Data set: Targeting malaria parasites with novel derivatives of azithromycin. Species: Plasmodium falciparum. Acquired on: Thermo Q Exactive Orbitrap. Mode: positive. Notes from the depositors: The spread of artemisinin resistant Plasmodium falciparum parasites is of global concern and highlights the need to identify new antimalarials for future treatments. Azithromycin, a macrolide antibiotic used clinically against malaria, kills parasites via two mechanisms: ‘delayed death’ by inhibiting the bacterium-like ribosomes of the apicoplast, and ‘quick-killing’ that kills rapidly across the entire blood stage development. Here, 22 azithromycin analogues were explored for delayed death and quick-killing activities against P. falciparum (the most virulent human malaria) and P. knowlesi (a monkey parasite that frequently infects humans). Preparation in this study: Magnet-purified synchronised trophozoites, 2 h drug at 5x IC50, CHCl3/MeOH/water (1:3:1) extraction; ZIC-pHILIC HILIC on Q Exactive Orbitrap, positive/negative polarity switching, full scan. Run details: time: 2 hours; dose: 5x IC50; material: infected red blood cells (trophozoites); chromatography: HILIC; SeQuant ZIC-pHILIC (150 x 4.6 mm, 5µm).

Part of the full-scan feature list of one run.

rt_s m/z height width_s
811 834.054 7.2e4 8
811 193.095 5.5e4 7
811 200.176 3.9e4 13
811 462.275 3.3e4 6
812 960.023 9.3e4 8
812 236.073 6.1e4 14
812 383.217 5.7e4 122
812 750.572 5.1e4 8
812 226.180 5.1e4 21
812 365.106 4.3e4 12
812 272.233 4.1e4 5
812 156.077 2.6e4 22
813 750.069 1.2e5 6
813 876.043 1.1e5 9
813 730.061 9.6e4 11
813 283.101 7.3e4 10
813 382.206 6.7e4 5
813 239.128 5.4e4 45
813 132.102 4.3e4 15
813 226.904 2.4e4 10
814 461.272 1.4e5 11
814 936.776 8.7e4 11
814 170.058 8.5e4 11
814 340.189 7.5e4 5
814 294.207 5.5e4 6
814 821.043 5.4e4 7
814 929.027 5.3e4 9
814 251.164 5.0e4 13
814 227.138 3.1e4 5
815 413.790 6.1e4 10
815 190.071 5.2e4 13
815 190.108 5.0e4 10
815 922.456 4.7e4 3
815 406.132 4.5e4 11
816 242.075 1.1e5 15
816 97.029 7.7e4 11
816 1051.126 7.5e4 9
816 212.177 6.0e4 16
816 929.450 5.3e4 8
816 136.057 4.3e4 12
816 168.069 3.6e4 5
817 215.094 9.1e4 25
817 1017.652 7.6e4 8
817 1039.634 7.5e4 8
817 162.076 6.1e4 19
817 453.293 4.9e4 8
817 921.788 4.0e4 7
817 700.752 3.8e4 5
818 161.096 9.3e4 34
818 212.123 8.8e4 29
818 1028.645 8.4e4 11
818 206.072 6.3e4 11
818 779.051 5.1e4 8
818 212.010 3.0e4 8
818 147.076 2.5e4 26
818 142.086 2.4e4 19
818 1079.604 2.4e4 5
818 114.055 2.3e4 7
819 564.051 1.6e5 10
819 136.062 1.5e5 15
819 212.112 1.2e5 33
819 586.032 9.0e4 13
819 90.055 4.8e4 8
819 152.057 4.7e4 13
819 693.425 2.6e4 7
819 710.083 2.4e4 14
820 212.129 1.1e5 12
820 354.544 1.0e5 8
820 212.068 7.1e4 33
820 111.044 4.2e4 11
820 221.042 4.0e4 8
820 228.144 2.3e4 12
821 1050.626 1.1e5 12
821 338.182 8.6e4 13
821 766.538 5.2e4 9
821 796.016 4.8e4 9
821 547.212 4.6e4 6
821 172.116 2.5e4 16
822 768.037 8.9e4 12
822 883.951 5.9e4 10
822 795.017 4.1e4 5
822 292.036 3.9e4 10
822 263.074 3.5e4 9
822 200.175 2.7e4 11
823 823.996 1.2e5 11
823 269.086 6.0e4 13
823 88.076 6.0e4 13
823 881.955 4.2e4 10
824 941.909 4.6e4 8
824 939.911 3.7e4 4
824 999.870 3.6e4 5
825 165.076 1.6e5 12
825 147.065 1.3e5 11
825 129.055 7.7e4 12
825 720.978 5.3e4 11
825 724.973 5.1e4 10
825 196.865 4.8e4 9
825 138.906 4.6e4 15
825 309.129 4.1e4 10
825 140.904 3.8e4 22
825 255.095 3.2e4 12
826 718.019 1.2e5 35
826 716.022 8.6e4 35
826 198.862 5.2e4 11
826 453.464 3.8e4 12
826 227.218 3.6e4 12
826 230.078 3.4e4 13
826 714.024 3.2e4 10
827 340.329 7.5e4 21
827 722.977 6.8e4 10
827 722.015 6.2e4 18
827 227.152 5.0e4 18
827 392.287 2.5e4 11
828 212.112 1.1e5 10
828 254.824 5.1e4 9
828 258.818 3.7e4 12
828 316.776 3.1e4 5
828 167.053 2.9e4 24
829 256.821 7.8e4 11
829 195.032 5.8e4 19
829 235.689 5.3e4 7
829 372.737 3.5e4 4
830 720.018 1.1e5 33
830 314.779 4.0e4 15
830 382.223 3.2e4 5
830 277.731 3.2e4 5
830 183.996 3.1e4 16
830 204.087 2.9e4 9
831 212.062 1.0e5 14
831 340.191 7.0e4 16
831 310.176 5.1e4 9
831 112.087 4.9e4 32
831 227.139 4.7e4 11
831 375.763 4.4e4 17
831 173.081 4.4e4 8
831 453.239 4.0e4 10
831 326.280 4.0e4 6
831 300.706 3.7e4 8
831 345.002 2.9e4 12
832 227.199 5.0e4 68
832 418.723 4.2e4 7
832 340.315 3.2e4 11
832 299.016 2.7e4 13
832 160.097 2.5e4 42
832 717.536 2.5e4 7
832 554.537 2.4e4 7
833 738.623 3.1e4 30
833 875.555 3.1e4 7
833 1197.562 3.0e4 10
833 495.103 2.9e4 8
833 179.107 8.9e4 52
833 340.204 4.3e4 16
833 340.178 4.2e4 8
833 251.164 4.2e4 11
833 716.543 4.1e4 6
833 260.172 4.0e4 14
833 698.544 3.1e4 10
833 453.220 2.7e4 9
834 112.051 1.4e5 13
834 177.091 3.7e4 12
834 212.175 3.6e4 14
834 174.112 3.1e4 13
834 236.180 2.6e4 14
835 1194.090 7.2e4 16
835 381.722 6.2e4 25
835 490.251 5.7e4 11
835 874.557 4.5e4 17
835 497.060 3.8e4 20
835 332.257 2.8e4 7
836 198.089 8.3e4 12
836 453.293 4.5e4 16
836 499.059 4.4e4 15
836 177.055 4.1e4 9
836 1199.050 3.5e4 10
836 501.055 3.5e4 13
836 116.107 3.2e4 32
836 310.243 2.8e4 9
836 349.118 2.7e4 14
836 104.107 2.6e4 5
836 212.019 2.5e4 6
836 340.423 2.3e4 10
836 163.075 2.3e4 15
837 375.224 1.4e5 14
837 130.123 3.2e4 16
837 270.036 3.1e4 7
838 721.055 4.4e4 14
838 607.061 4.3e4 12
838 605.063 3.3e4 13
838 124.097 2.9e4 6
838 870.078 2.8e4 12
839 874.072 7.0e4 13
839 553.060 5.8e4 18
839 555.538 4.4e4 16
839 179.041 4.0e4 22
839 1190.093 3.4e4 9
839 285.047 3.3e4 10
839 343.005 3.3e4 21
839 724.013 3.1e4 23
839 878.548 3.1e4 11
840 446.054 5.7e4 16
840 177.044 3.6e4 12
841 247.092 1.5e5 15
841 876.551 4.5e4 17
841 448.050 3.7e4 9
841 266.142 3.5e4 7
841 205.086 2.3e4 10
842 712.068 8.6e4 14
842 707.074 7.3e4 14
842 338.050 6.3e4 20
842 1196.084 6.1e4 20
842 1192.092 6.0e4 16
842 1198.079 5.5e4 20
842 444.057 4.7e4 16
842 716.541 3.7e4 5
842 871.076 3.4e4 11
842 287.044 3.0e4 4
843 719.060 1.5e5 15
843 873.073 6.8e4 16
843 554.057 5.8e4 16
843 876.068 5.1e4 10
843 1200.072 3.9e4 10
843 336.053 3.6e4 16
843 716.070 3.3e4 11
844 343.306 7.7e4 32
844 340.047 5.9e4 18
844 875.553 4.2e4 11
845 118.123 1.2e5 82
845 436.746 1.1e5 20
845 133.069 9.2e4 12
845 171.149 6.8e4 97
845 872.074 5.2e4 18
845 554.538 4.6e4 6
845 714.547 4.1e4 21
845 462.351 3.4e4 4
845 412.138 3.3e4 8
845 326.280 2.3e4 9
846 875.071 7.7e4 11
846 552.060 6.1e4 13
846 551.062 5.0e4 15
846 1195.081 4.9e4 13
846 877.550 4.5e4 8
846 1197.068 3.5e4 6
846 252.073 3.2e4 8
847 88.076 4.3e4 16
847 241.155 2.8e4 33
847 212.179 2.6e4 15
847 227.145 2.6e4 11
847 181.999 2.5e4 32
848 302.565 6.4e4 28
848 715.543 3.8e4 6
848 258.818 3.5e4 11
848 311.123 3.1e4 18
849 162.076 5.1e4 17
849 713.548 4.5e4 5
849 717.540 3.6e4 7
850 179.055 6.3e4 5
850 220.082 6.0e4 11
850 139.050 3.7e4 10
851 333.053 7.2e4 8
851 86.060 4.3e4 13
851 127.039 2.4e4 8
852 179.048 1.0e5 9
852 277.103 6.5e4 11
852 219.048 6.0e4 8
852 323.164 5.5e4 14
852 162.022 4.2e4 8
852 291.500 4.1e4 9
852 133.061 4.1e4 5
852 140.904 4.0e4 6
852 254.824 3.8e4 12
852 277.180 3.4e4 11
852 197.066 3.2e4 6
853 100.112 8.0e4 5
853 665.099 5.7e4 8
853 724.974 4.7e4 10
853 149.091 4.7e4 5
853 599.400 4.5e4 11
853 130.159 4.0e4 15
853 491.951 3.5e4 7
853 120.070 2.3e4 5
854 212.112 1.4e5 10
854 431.996 1.1e5 9
854 212.060 9.6e4 7
854 722.978 6.2e4 5
854 291.065 5.9e4 9
854 355.659 5.5e4 6
854 340.315 4.8e4 14
854 276.119 4.7e4 7
854 227.138 4.3e4 15
854 177.091 4.1e4 5
854 163.060 4.0e4 9
854 384.150 3.8e4 9
855 340.190 7.8e4 15
855 138.907 4.9e4 14
855 145.050 4.5e4 8
855 226.129 4.5e4 7
855 297.174 4.2e4 4
855 489.955 4.0e4 5
855 227.219 2.9e4 11
856 233.113 7.4e4 7
856 703.101 7.1e4 7
856 177.100 6.8e4 6
856 710.310 5.3e4 12
856 519.179 3.6e4 8
857 276.196 8.4e4 52
857 659.139 7.4e4 6
857 681.118 6.6e4 7
857 346.047 5.5e4 10
857 433.992 3.8e4 8
857 390.008 3.3e4 6
857 515.077 3.1e4 8
857 221.117 2.9e4 15
858 90.055 1.0e5 12
858 453.277 6.0e4 13
858 725.083 5.9e4 6
858 292.058 5.4e4 10
858 152.057 4.0e4 13
858 212.014 3.7e4 32
858 190.108 3.6e4 15
859 252.108 1.3e5 14
859 262.051 1.0e5 14
859 183.065 5.2e4 13
859 239.128 5.0e4 22
859 312.217 3.7e4 12
859 332.257 3.3e4 13
860 349.766 6.7e4 7
860 129.066 5.2e4 12
860 322.111 3.7e4 7
860 294.207 3.7e4 7
860 292.036 3.7e4 10
862 164.029 1.3e5 11
862 404.214 7.3e4 15
862 396.019 5.7e4 8
862 231.186 3.4e4 19
862 125.000 3.1e4 10
862 233.076 6.6e4 16
862 212.123 6.2e4 37
863 228.037 1.1e5 12
863 202.922 6.9e4 12
863 139.018 3.8e4 20
863 157.074 3.0e4 32
864 190.071 1.1e5 19
864 184.056 8.6e4 14
864 168.946 7.8e4 15
864 162.929 6.5e4 13
864 228.108 5.0e4 16
864 498.256 4.8e4 5
864 392.287 3.8e4 10
864 251.164 3.8e4 6
864 212.175 3.4e4 21
864 296.918 3.3e4 10
864 184.137 2.7e4 11
865 233.061 9.4e4 21
865 268.030 6.4e4 7
865 234.918 5.5e4 14
865 217.068 5.4e4 11
865 144.927 4.7e4 11
865 268.893 4.5e4 9
865 304.248 3.5e4 16
866 222.029 4.0e4 10
866 236.073 3.2e4 12
866 565.054 2.9e4 7
866 252.144 2.7e4 17
866 417.246 2.6e4 19
866 145.050 2.6e4 13
866 98.984 2.5e4 12
866 203.106 2.4e4 11
866 274.910 2.3e4 8
867 406.132 7.0e4 13
867 235.080 5.2e4 21
867 184.105 4.8e4 13
867 184.051 3.5e4 4
867 116.071 3.3e4 11
868 205.069 5.8e4 24
868 304.162 5.7e4 14
868 212.068 3.9e4 5
868 268.103 3.8e4 12
868 498.402 3.5e4 18
868 375.090 3.4e4 9
869 414.140 4.6e4 11
869 215.175 4.4e4 4
871 453.278 5.6e4 13
871 280.162 3.9e4 28
871 285.069 3.0e4 7
872 157.080 1.6e5 28
872 306.130 9.1e4 12
872 263.087 8.6e4 12
872 148.072 6.4e4 4
872 453.409 5.9e4 53
873 253.999 1.2e5 22
873 596.039 6.3e4 4
873 147.066 4.9e4 4
873 484.089 4.8e4 7
873 319.970 4.6e4 13
873 189.123 3.9e4 9
873 315.054 3.8e4 14
873 195.032 3.8e4 11
873 353.108 3.7e4 8
873 682.520 3.5e4 12
874 148.079 1.1e5 4
